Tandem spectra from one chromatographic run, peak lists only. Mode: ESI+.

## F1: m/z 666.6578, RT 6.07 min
Major (>50%) at m/z 229.1551, 325.1506.
Moderate (15-50%) at m/z 297.1559.
Minor (<15%) at m/z 226.0822, 227.0849, 230.1583, 244.1286, 280.1295, 298.1583, 326.1534, 327.1555, 342.2389, 343.2419, 410.2386, 411.2422, 438.2337, 439.2358, 475.2548, 588.3367.

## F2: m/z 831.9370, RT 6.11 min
Major (>50%) at m/z 376.1860, 475.2538.
Moderate (15-50%) at m/z 229.1178, 244.1290, 357.2124, 377.1895, 476.2576, 588.3377.
Minor (<15%) at m/z 201.1241, 245.1314, 247.1450, 331.1635, 332.1717, 358.2127, 360.2268, 447.2620, 448.2642, 477.2602, 489.2683, 560.3373, 561.3476, 589.3397.

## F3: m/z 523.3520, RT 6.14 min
Major (>50%) at m/z 263.1391.
Moderate (15-50%) at m/z 233.1648, 264.1422.
Minor (<15%) at m/z 234.1659, 261.1591, 265.1443, 278.1394, 343.2088, 376.2232, 456.2928.

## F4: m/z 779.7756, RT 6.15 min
Major (>50%) at m/z 244.1294.
Moderate (15-50%) at m/z 245.1321, 338.2065, 437.2745, 777.3722.
Minor (<15%) at m/z 226.1179, 227.1018, 263.1393, 292.1172, 296.2024, 343.1985, 398.1566, 409.2827, 413.1526, 438.2790, 454.2642, 499.2818, 536.3408, 537.3484.

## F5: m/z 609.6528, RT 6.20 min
Major (>50%) at m/z 379.1969, 464.2859.
Moderate (15-50%) at m/z 183.1503, 211.1441, 240.1707, 268.1653, 328.2229, 351.2020, 380.2008, 385.2458, 465.2881, 492.2802.
Minor (<15%) at m/z 225.1249, 231.1721, 329.2254, 339.2372, 352.2047, 386.2436, 446.2731, 493.2870, 587.2791, 591.3506.

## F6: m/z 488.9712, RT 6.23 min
Major (>50%) at m/z 229.1549.
Moderate (15-50%) at m/z 231.1130.
Minor (<15%) at m/z 166.0867, 183.1488, 185.1650, 197.1292, 211.1439, 213.1599, 216.1122, 217.1334, 225.1239, 230.1589, 232.0974, 232.1164, 233.1283, 245.1293, 245.1842, 265.1549, 279.1686, 296.1971, 342.2383, 356.1595.

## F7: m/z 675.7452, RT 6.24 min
Major (>50%) at m/z 300.1917.
Moderate (15-50%) at m/z 301.1940, 447.2593.
Minor (<15%) at m/z 169.0972, 203.1395, 217.1337, 229.1182, 245.1281, 282.1809, 302.1953, 316.1659, 326.1710, 330.1811, 376.1864, 388.1497, 431.1935, 448.2607, 473.2388, 474.2422, 516.2800, 544.2725, 657.3591.

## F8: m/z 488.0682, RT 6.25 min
Major (>50%) at m/z 229.1549.
Moderate (15-50%) at m/z 231.1131.
Minor (<15%) at m/z 166.0861, 197.1287, 212.1439, 216.1139, 225.1238, 230.1587, 232.1160, 244.1049, 244.1318, 245.1867, 259.1085, 265.1542, 266.1565, 300.1918, 342.2374, 447.2606.

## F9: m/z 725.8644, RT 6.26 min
Major (>50%) at m/z 348.1660, 495.2341.
Moderate (15-50%) at m/z 320.1704, 349.1691, 467.2382, 496.2370, 594.3012, 595.3040.
Minor (<15%) at m/z 219.1484, 229.1169, 247.1435, 285.1361, 321.1725, 323.1336, 442.2126, 468.2437, 497.2382, 499.2135, 515.2961, 566.3069, 707.3868, 723.3594.

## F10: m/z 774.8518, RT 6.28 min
Major (>50%) at m/z 376.1865, 475.2549.
Moderate (15-50%) at m/z 229.1184, 377.1893, 476.2568, 588.3377.
Minor (<15%) at m/z 187.1080, 201.1238, 219.1487, 230.1215, 247.1436, 300.1917, 328.1867, 331.1650, 360.2273, 378.1917, 388.2219, 447.2593, 477.2590, 489.2701, 560.3406, 589.3405.

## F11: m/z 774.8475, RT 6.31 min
Major (>50%) at m/z 376.1866, 475.2546.
Moderate (15-50%) at m/z 229.1183, 377.1896, 476.2572, 588.3375.
Minor (<15%) at m/z 187.1080, 201.1230, 219.1490, 230.1196, 247.1435, 300.1914, 331.1640, 342.2018, 360.2273, 378.1918, 388.2225, 447.2585, 477.2597, 489.2691, 560.3432, 589.3416.

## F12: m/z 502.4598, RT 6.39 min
Major (>50%) at m/z 188.0706, 270.1242.
Moderate (15-50%) at m/z 187.0872, 205.0970.
Minor (<15%) at m/z 159.0924, 189.0749, 197.0726, 206.0988, 225.1025, 229.1176, 245.0900, 253.0956, 256.0946, 271.1268, 272.1754, 280.1099, 298.1180, 299.1186, 400.1765, 419.2394, 498.2492.

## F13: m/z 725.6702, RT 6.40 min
Major (>50%) at m/z 348.1662, 495.2328.
Moderate (15-50%) at m/z 320.1721, 496.2373, 594.3015.
Minor (<15%) at m/z 201.1228, 211.1452, 227.1745, 229.1199, 244.1280, 285.1373, 321.1736, 349.1681, 384.2067, 391.1623, 392.1783, 410.2060, 467.2377, 566.3069, 567.3075, 595.3050, 707.3829.

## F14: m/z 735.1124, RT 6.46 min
Major (>50%) at m/z 263.1388, 358.2098, 376.2226, 475.2907.
Moderate (15-50%) at m/z 235.1446, 243.1349, 245.1285, 377.2253, 447.2960, 476.2953, 604.3317, 733.4104.
Minor (<15%) at m/z 229.1190, 246.1316, 261.1451, 264.1412, 314.2052, 359.2136, 443.2483, 471.2786, 473.2934, 605.3334.

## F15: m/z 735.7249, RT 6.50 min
Major (>50%) at m/z 263.1387, 376.2219, 475.2907, 604.3328.
Moderate (15-50%) at m/z 243.1354, 245.1285, 261.1439, 358.2106, 359.2152, 377.2247, 447.2951, 476.2922, 605.3362.
Minor (<15%) at m/z 213.1600, 229.1188, 235.1451, 342.2014, 360.2154, 378.2248, 443.2523, 448.2962, 473.2951.

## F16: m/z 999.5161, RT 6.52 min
Major (>50%) at m/z 301.1501, 487.2175, 586.2855.
Moderate (15-50%) at m/z 302.1527, 414.2349, 488.2224, 558.2886, 587.2851, 699.3714.
Minor (<15%) at m/z 415.2357, 453.2518, 459.2196, 559.2993, 588.2977, 588.3389, 589.2870, 700.3735, 701.3757.

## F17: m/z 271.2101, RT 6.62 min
Major (>50%) at m/z 215.0709, 243.0654.
Moderate (15-50%) at m/z 153.0197, 197.0596, 216.0728, 244.0681, 253.0486.
Minor (<15%) at m/z 225.0538.

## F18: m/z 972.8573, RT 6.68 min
Major (>50%) at m/z 274.1400, 487.2175, 586.2856, 699.3701.
Moderate (15-50%) at m/z 387.2238, 459.2241, 488.2221, 558.2907, 587.2883, 700.3741.
Minor (<15%) at m/z 275.1448, 302.1043, 340.1516, 388.2292, 460.2264, 489.2227, 559.2938, 588.2892, 671.3765, 672.3734, 701.3770.

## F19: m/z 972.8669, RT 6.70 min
Major (>50%) at m/z 487.2169, 586.2846, 699.3721.
Moderate (15-50%) at m/z 274.1400, 387.2248, 459.2239, 488.2209, 558.2882, 587.2922, 700.3737.
Minor (<15%) at m/z 241.1905, 276.1433, 340.1538, 360.2298, 486.2755, 489.2248, 517.2393, 559.2943, 588.2935, 645.3110, 701.3562, 897.4361.

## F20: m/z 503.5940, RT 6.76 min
Major (>50%) at m/z 263.1728.
Moderate (15-50%) at m/z 264.1768.
Minor (<15%) at m/z 173.0925, 187.1072, 233.1647, 240.0995, 440.2150.

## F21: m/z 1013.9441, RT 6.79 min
Major (>50%) at m/z 468.2079, 615.2762, 714.3442.
Moderate (15-50%) at m/z 241.1927, 316.1503, 440.2122, 469.2086, 487.2173, 558.2911, 586.2855, 587.2895, 616.2789, 699.3693, 715.3490, 827.4301, 828.4319.
Minor (<15%) at m/z 187.1074, 355.1260, 429.2321, 488.2215, 700.3718, 716.3496.

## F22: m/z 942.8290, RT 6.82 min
Major (>50%) at m/z 487.2179, 586.2866.
Moderate (15-50%) at m/z 244.1292, 357.2128, 459.2242, 488.2207, 558.2909, 587.2891, 699.3701.
Minor (<15%) at m/z 241.1892, 245.1309, 247.1423, 340.1499, 358.2163, 460.2239, 489.2225, 559.2928, 588.2907, 671.3732, 672.3822, 700.3727, 701.3776.

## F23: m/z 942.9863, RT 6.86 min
Major (>50%) at m/z 487.2183, 586.2870.
Moderate (15-50%) at m/z 244.1292, 459.2227, 488.2207, 558.2902, 587.2889, 699.3697, 700.3748.
Minor (<15%) at m/z 245.1318, 247.1439, 340.1498, 341.1529, 357.2130, 358.2133, 460.2267, 471.7498, 489.2230, 559.2935, 588.2908, 671.3741, 701.3752.

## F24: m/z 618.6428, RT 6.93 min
Major (>50%) at m/z 217.1338, 245.1290, 356.1598.
Moderate (15-50%) at m/z 263.1391, 339.1665, 357.1618, 360.1916, 475.2337.
Minor (<15%) at m/z 218.1367, 225.1230, 231.1126, 246.1331, 247.1084, 259.1068, 273.1221, 279.1701, 328.1656, 340.1674, 361.1935, 476.2315, 486.2332, 503.2256.

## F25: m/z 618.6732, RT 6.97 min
Major (>50%) at m/z 217.1337, 356.1602, 360.1913.
Moderate (15-50%) at m/z 218.1377, 245.1280, 246.1322, 263.1390, 357.1635, 475.2335.
Minor (<15%) at m/z 231.1125, 259.1057, 264.1445, 273.1240, 328.1626, 358.1639, 361.1965, 392.1902, 476.2363, 503.2279, 504.2289, 561.3011, 574.2874.

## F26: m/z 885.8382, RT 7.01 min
Major (>50%) at m/z 487.2176, 586.2863.
Moderate (15-50%) at m/z 300.1910, 340.1491, 459.2216, 488.2204, 558.2913, 587.2891, 699.3698.
Minor (<15%) at m/z 187.1078, 219.1488, 244.1303, 247.1443, 301.1951, 312.1544, 442.1945, 460.2266, 559.2924, 588.2936, 671.3798, 672.3763, 700.3738.

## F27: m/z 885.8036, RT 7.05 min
Major (>50%) at m/z 487.2178, 586.2867.
Moderate (15-50%) at m/z 340.1503, 459.2231, 488.2217, 558.2905, 587.2880, 699.3681.
Minor (<15%) at m/z 187.1085, 219.1501, 247.1457, 300.1926, 312.1566, 341.1531, 489.2227, 506.7063, 559.2963, 588.2910, 668.2948, 671.3690, 700.3713, 733.3906.

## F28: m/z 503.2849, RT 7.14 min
Major (>50%) at m/z 231.1117, 443.2354, 443.7419.
Moderate (15-50%) at m/z 205.0961, 229.1558, 245.1870, 259.1075, 279.1713, 327.1437, 372.1915, 392.2118, 444.2409, 444.7449, 470.1915, 487.9357, 488.2773.

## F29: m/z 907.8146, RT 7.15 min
Major (>50%) at m/z 487.2179, 586.2843, 699.3715.
Moderate (15-50%) at m/z 187.1064, 273.1577, 459.2186, 488.2227, 572.1859, 587.2933, 588.2952, 613.2224, 681.3859, 682.3954, 700.3670, 836.4183.

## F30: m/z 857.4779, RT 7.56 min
Major (>50%) at m/z 342.2380.
Moderate (15-50%) at m/z 211.1456, 312.1544, 330.1649, 343.2420, 516.2419, 528.3175.
Minor (<15%) at m/z 183.1495, 199.0682, 215.1363, 217.0828, 302.1015, 313.1601, 331.1668, 397.2249, 427.2182, 488.2470, 498.2318, 517.2476, 613.2950, 614.2963, 857.4679.

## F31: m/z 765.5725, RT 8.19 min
Major (>50%) at m/z 236.1105, 293.0976, 293.1313.
Moderate (15-50%) at m/z 237.1135, 294.1018, 294.1352, 311.1093, 567.2108, 585.2215, 586.2245.
Minor (<15%) at m/z 188.0575, 256.0931, 265.1402, 295.1279, 332.1078, 380.1635, 381.1640, 398.1736, 506.1931, 568.2101, 587.2231, 747.3737.

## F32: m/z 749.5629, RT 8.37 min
Major (>50%) at m/z 236.1106, 277.1031, 293.1316.
Moderate (15-50%) at m/z 294.1344, 569.2277.
Minor (<15%) at m/z 188.0549, 216.0873, 237.1139, 238.1081, 259.0914, 265.1391, 278.1064, 295.1163, 296.1302, 302.1030, 364.1674, 365.1720, 382.1771, 383.1805, 508.2091, 570.2294, 571.2254.

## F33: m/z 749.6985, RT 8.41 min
Major (>50%) at m/z 236.1107, 293.1318.
Moderate (15-50%) at m/z 277.1027, 294.1349, 382.1802, 569.2266.
Minor (<15%) at m/z 188.0551, 216.0869, 237.1136, 238.1058, 259.0928, 265.1369, 278.1052, 295.1149, 364.1682, 383.1812, 508.2089, 509.2130, 551.2153, 570.2278, 571.2261, 587.2363.

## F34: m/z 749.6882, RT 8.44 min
Major (>50%) at m/z 236.1107, 293.1317.
Moderate (15-50%) at m/z 277.1029, 294.1341, 295.1141, 382.1804, 569.2260, 570.2301.
Minor (<15%) at m/z 216.0869, 237.1140, 238.1074, 259.0913, 265.1378, 278.1068, 364.1681, 365.1718, 383.1829, 508.2102, 509.2111, 551.2178, 571.2263, 587.2377.

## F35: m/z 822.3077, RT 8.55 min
Major (>50%) at m/z 236.1111, 293.0974, 293.1315, 585.2214.
Moderate (15-50%) at m/z 294.1346, 311.1079, 380.1635, 398.1757, 567.2099, 586.2244.
Minor (<15%) at m/z 188.0564, 237.1113, 294.0999, 295.1311, 312.1086, 381.1707, 506.1936, 530.1812, 568.2123, 569.2156, 587.2252, 603.2348.

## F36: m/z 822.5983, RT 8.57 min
Major (>50%) at m/z 236.1100, 293.0978, 293.1315, 585.2208.
Moderate (15-50%) at m/z 311.1084, 398.1726, 567.2093, 586.2220, 603.2327.
Minor (<15%) at m/z 159.0641, 188.0574, 237.1149, 294.1009, 294.1356, 332.1081, 380.1632, 506.1912, 512.1701, 530.1821, 568.2159, 587.2204, 604.2358.

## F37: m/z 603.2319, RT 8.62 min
Major (>50%) at m/z 236.1107.
Moderate (15-50%) at m/z 237.1132, 293.0976, 293.1320.
Minor (<15%) at m/z 216.0515, 265.1366, 294.1010, 294.1336, 311.1085, 332.1053, 549.1965, 567.2145, 585.2233.

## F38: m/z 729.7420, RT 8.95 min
Major (>50%) at m/z 331.1647, 430.2326.
Moderate (15-50%) at m/z 187.1073, 431.2361.
Minor (<15%) at m/z 188.1104, 247.1458, 300.1936, 303.1713, 332.1696, 333.1696, 402.2371, 403.2414, 432.2380, 543.3134, 544.3174, 568.5134, 572.5369.

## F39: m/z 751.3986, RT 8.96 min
Major (>50%) at m/z 751.3986.
Minor (<15%) at m/z 430.2321, 431.2364, 680.3577, 681.3645.

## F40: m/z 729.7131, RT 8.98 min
Major (>50%) at m/z 331.1641, 430.2326.
Moderate (15-50%) at m/z 187.1086, 431.2366.
Minor (<15%) at m/z 300.1920, 303.1699, 332.1682, 333.1714, 402.2383, 432.2400, 543.3176, 562.2809, 587.2336.

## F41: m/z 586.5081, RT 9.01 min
Major (>50%) at m/z 236.1107, 293.1313.
Moderate (15-50%) at m/z 237.1134, 277.1029, 293.0970.
Minor (<15%) at m/z 238.1088, 259.0936, 265.1375, 275.0877, 294.1339, 360.1577, 364.1674, 567.2082, 569.2230.

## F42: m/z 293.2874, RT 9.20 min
Major (>50%) at m/z 236.1106.
Moderate (15-50%) at m/z 237.1140.
Minor (<15%) at m/z 265.1368.

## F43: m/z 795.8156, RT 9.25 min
Major (>50%) at m/z 236.1108, 293.1319.
Moderate (15-50%) at m/z 294.1348, 380.1635, 398.1738.
Minor (<15%) at m/z 237.1137, 238.1056, 295.1301, 381.1663, 399.1771, 400.1725.

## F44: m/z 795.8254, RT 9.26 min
Major (>50%) at m/z 236.1106, 293.1320.
Moderate (15-50%) at m/z 294.1347, 380.1626, 398.1741.
Minor (<15%) at m/z 237.1134, 238.1070, 254.1221, 265.1376, 295.1297, 296.1280, 381.1644, 382.1584, 399.1763, 400.1749.

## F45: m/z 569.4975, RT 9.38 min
Major (>50%) at m/z 236.1104.
Moderate (15-50%) at m/z 237.1131, 277.1021, 293.1306.
Minor (<15%) at m/z 216.0510, 217.0560, 238.1071, 265.1341, 278.1058, 294.1341.

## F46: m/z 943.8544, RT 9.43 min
Major (>50%) at m/z 423.3607, 441.3712.
Moderate (15-50%) at m/z 405.3506, 424.3646, 442.3752, 599.3950.
Minor (<15%) at m/z 203.1799, 207.1750, 215.1800, 217.1948, 219.1764, 221.1914, 233.1901, 247.2047, 287.2354, 305.0855, 315.2657, 383.3318, 406.3533, 443.3795, 600.3938, 617.4070.

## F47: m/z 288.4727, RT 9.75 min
Major (>50%) at m/z 288.2891.

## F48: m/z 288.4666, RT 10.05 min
Major (>50%) at m/z 270.2791.
Moderate (15-50%) at m/z 271.2823.

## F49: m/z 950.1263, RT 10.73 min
Major (>50%) at m/z 211.1698, 457.2931.
Moderate (15-50%) at m/z 193.1593, 205.1587, 225.1119, 229.1199, 287.1643, 341.2097, 371.2207, 439.2835, 458.2971, 931.5892, 932.5942.
Minor (<15%) at m/z 165.1274, 185.1319, 191.1407, 303.1581, 305.1755, 327.1960, 440.2867, 895.5689, 914.5814.

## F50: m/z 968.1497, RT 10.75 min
Major (>50%) at m/z 456.3101, 474.3204.
Moderate (15-50%) at m/z 438.2982, 457.3090, 475.3241.
Minor (<15%) at m/z 191.1411, 211.1692, 267.2122, 271.2027, 287.1646, 350.2314, 360.2161, 368.2947, 399.2508, 421.2722, 439.2890, 440.2877, 458.3013, 473.2901, 476.3266, 913.5840, 949.5996.

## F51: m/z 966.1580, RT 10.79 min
Major (>50%) at m/z 456.3100, 474.3212.
Moderate (15-50%) at m/z 457.3130, 475.3235.
Minor (<15%) at m/z 332.2204, 360.2157, 368.2934, 378.2264, 394.3092, 420.2880, 438.2986, 439.2986, 458.3156, 476.3251.

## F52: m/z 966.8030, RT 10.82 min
Major (>50%) at m/z 456.3104, 474.3215.
Moderate (15-50%) at m/z 457.3133, 475.3245.
Minor (<15%) at m/z 332.2223, 360.2162, 368.2934, 378.2273, 394.3105, 420.2874, 438.2995, 439.2863, 439.3011, 458.3163, 476.3262.

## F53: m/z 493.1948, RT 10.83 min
Major (>50%) at m/z 474.3209.
Moderate (15-50%) at m/z 185.1328, 199.1481, 207.1029, 211.1476, 223.1480, 269.1526, 287.1640, 456.3089, 475.3238.
Minor (<15%) at m/z 171.1158, 173.1338, 183.1170, 201.1283, 209.1325, 213.1644, 215.1795, 233.1312, 243.1758, 288.1684, 295.2441, 457.3076.

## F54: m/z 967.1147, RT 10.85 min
Major (>50%) at m/z 456.3101, 474.3209.
Moderate (15-50%) at m/z 457.3135, 475.3238.
Minor (<15%) at m/z 332.2231, 360.2148, 368.2943, 378.2260, 394.3089, 420.2900, 438.2987, 439.2867, 439.3013, 458.3148, 476.3257.

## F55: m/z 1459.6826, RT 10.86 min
Major (>50%) at m/z 474.3201.
Moderate (15-50%) at m/z 456.3069, 475.3237.
Minor (<15%) at m/z 474.2783, 476.3266, 477.3299, 488.3379, 490.2836, 966.6248, 967.6310, 968.6467.

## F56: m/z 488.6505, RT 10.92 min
Major (>50%) at m/z 146.0820, 470.3246.
Moderate (15-50%) at m/z 346.2368, 364.2464, 374.2313, 382.3105, 392.2415, 452.3139, 471.3269.
Minor (<15%) at m/z 147.0854, 158.0804, 172.0976, 187.1477, 188.0925, 256.1545, 296.1865, 365.2501, 375.2310, 393.2423, 439.2857, 453.3157, 474.3224.

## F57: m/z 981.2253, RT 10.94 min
Major (>50%) at m/z 488.3354.
Moderate (15-50%) at m/z 470.3250, 489.3394.
Minor (<15%) at m/z 146.0834, 364.2498, 392.2430, 393.2415, 471.3313, 490.3434.

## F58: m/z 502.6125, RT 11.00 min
Major (>50%) at m/z 160.0967.
Moderate (15-50%) at m/z 202.1079, 378.2627, 406.2585.
Minor (<15%) at m/z 163.1119, 187.1467, 189.1642, 199.1478, 201.1645, 215.1407, 233.1529, 270.1703, 310.1991, 311.2383, 360.2458, 379.2659, 388.2488, 407.2596, 439.2819, 457.2924, 484.3398, 488.3377.

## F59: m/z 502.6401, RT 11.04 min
Major (>50%) at m/z 160.0973.
Moderate (15-50%) at m/z 202.1073, 378.2630, 406.2579, 484.3405.
Minor (<15%) at m/z 161.0995, 163.1121, 172.0966, 173.1328, 187.1487, 197.1319, 199.1474, 215.1436, 233.1538, 270.1693, 336.2161, 343.1901, 350.2304, 379.2657, 388.2465, 407.2613, 485.3446.

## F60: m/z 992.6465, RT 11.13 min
Major (>50%) at m/z 502.3509.
Moderate (15-50%) at m/z 503.3536.
Minor (<15%) at m/z 160.0962, 406.2552, 504.3575, 515.3003.

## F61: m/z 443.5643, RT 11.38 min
Major (>50%) at m/z 158.0932, 175.1187, 408.3198.
Moderate (15-50%) at m/z 217.1291, 366.3015, 367.3030, 409.3253, 425.3464, 426.3293.

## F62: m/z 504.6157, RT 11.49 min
Major (>50%) at m/z 160.0967.
Moderate (15-50%) at m/z 183.1156, 202.1067, 270.1712, 350.2321, 473.2884, 486.3554.
Minor (<15%) at m/z 195.1172, 195.1739, 209.0427, 398.3418, 487.3570, 497.2673.

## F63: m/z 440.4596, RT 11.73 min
Major (>50%) at m/z 299.2573.
Moderate (15-50%) at m/z 300.2606.
Minor (<15%) at m/z 243.2314, 268.2636, 301.2625.

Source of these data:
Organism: Sorangium cellulosum
Mass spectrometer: maXis 4G
Preparation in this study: Culture extracts (pools of three biological replicates) and medium blank extracts; LC-MS on maXis 4G qTOF, auto-MS2 versus SPL-MS2 acquisition.
Extract: culture extract
Method: auto-MS2
Medium: H medium
Strain: So ceGT47
Data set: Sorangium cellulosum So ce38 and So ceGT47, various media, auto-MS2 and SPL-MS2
